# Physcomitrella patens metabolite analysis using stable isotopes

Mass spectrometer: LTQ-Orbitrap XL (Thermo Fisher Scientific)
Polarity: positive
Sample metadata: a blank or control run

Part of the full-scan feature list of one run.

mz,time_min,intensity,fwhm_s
228.986,0.23,9.0e3,14
578.206,0.31,4.9e3,14
578.187,0.31,4.5e3,14
265.909,0.31,3.7e3,28
318.879,0.31,3.5e3,54
201.999,0.35,3.5e3,12
240.040,0.35,3.4e3,35
472.627,0.35,3.3e3,14
288.217,0.35,3.2e3,85
186.952,0.39,6.9e3,61
186.981,0.39,4.5e3,17
228.986,0.43,8.4e3,9
304.176,0.47,5.1e3,73
184.933,0.47,4.5e3,26
203.983,0.47,3.5e3,24
263.184,0.47,3.4e3,19
110.522,0.51,7.5e3,54
158.943,0.55,3.6e3,21
228.986,0.59,1.1e4,14
272.222,0.59,4.1e3,40
288.891,0.63,4.3e3,47
578.055,0.63,3.8e3,24
186.981,0.71,4.1e3,14
578.147,0.71,3.5e3,14
201.999,0.74,3.2e3,40
228.986,0.78,8.2e3,19
186.949,0.78,4.2e3,71
198.159,0.82,7.3e3,90
578.191,0.82,4.1e3,33
183.102,0.82,3.8e3,50
480.254,0.82,3.8e3,31
284.207,0.82,3.6e3,40
158.096,0.82,3.5e3,56
299.082,0.82,3.4e3,57
579.130,0.82,3.2e3,26
199.000,0.86,4.9e3,50
388.045,0.86,3.8e3,50
158.972,0.86,3.5e3,19
578.382,0.86,3.3e3,26
305.894,0.90,7.9e3,33
364.798,0.90,3.8e3,36
158.005,0.94,5.7e3,45
112.018,0.94,5.1e3,62
199.984,0.94,4.3e3,19
141.982,0.94,3.3e3,29
285.066,1.02,4.2e3,36
234.989,1.02,3.7e3,62
161.469,1.06,3.3e3,19
445.120,1.10,4.5e3,240
241.999,1.10,3.7e3,55
195.084,1.18,6.8e3,45
230.175,1.18,4.0e3,47
186.963,1.18,3.4e3,45
232.154,1.18,3.3e3,38
305.894,1.22,6.9e3,36
235.076,1.22,3.8e3,24
178.991,1.22,3.8e3,21
321.167,1.22,3.4e3,43
312.016,1.26,7.3e3,43
578.349,1.26,3.8e3,33
173.960,1.26,3.5e3,28
907.261,1.30,3.7e3,55
158.968,1.34,3.4e3,76
228.986,1.38,7.8e3,29
232.975,1.38,3.9e3,31
615.327,1.42,3.3e3,19
578.162,1.46,4.2e3,55
326.254,1.46,3.2e3,74
318.907,1.50,4.1e3,24
297.243,1.50,3.8e3,106
293.196,1.50,3.2e3,111
302.233,1.50,3.2e3,48
186.953,1.58,8.2e3,19
228.986,1.58,7.3e3,14
262.177,1.58,3.4e3,28
191.972,1.61,3.7e3,38
347.874,1.61,3.6e3,88
184.933,1.61,3.6e3,105
334.332,1.65,5.3e3,229
305.894,1.69,6.8e3,41
215.980,1.69,3.5e3,29
312.016,1.73,5.6e3,21
188.633,1.73,4.5e3,311
787.254,1.73,3.9e3,62
282.228,1.73,3.5e3,116
302.020,1.73,3.3e3,26
178.991,1.81,3.9e3,19
759.223,1.81,3.3e3,19
158.958,1.85,6.6e3,43
195.083,1.89,5.6e3,34
203.946,1.89,3.9e3,84
658.223,1.93,3.2e3,17
228.986,1.97,7.8e3,24
388.045,1.97,3.9e3,101
234.959,2.01,5.9e3,99
298.238,2.01,3.7e3,68
523.118,2.09,3.7e3,80
189.961,2.13,3.2e3,31
186.959,2.17,8.5e3,38
232.984,2.17,7.7e3,64
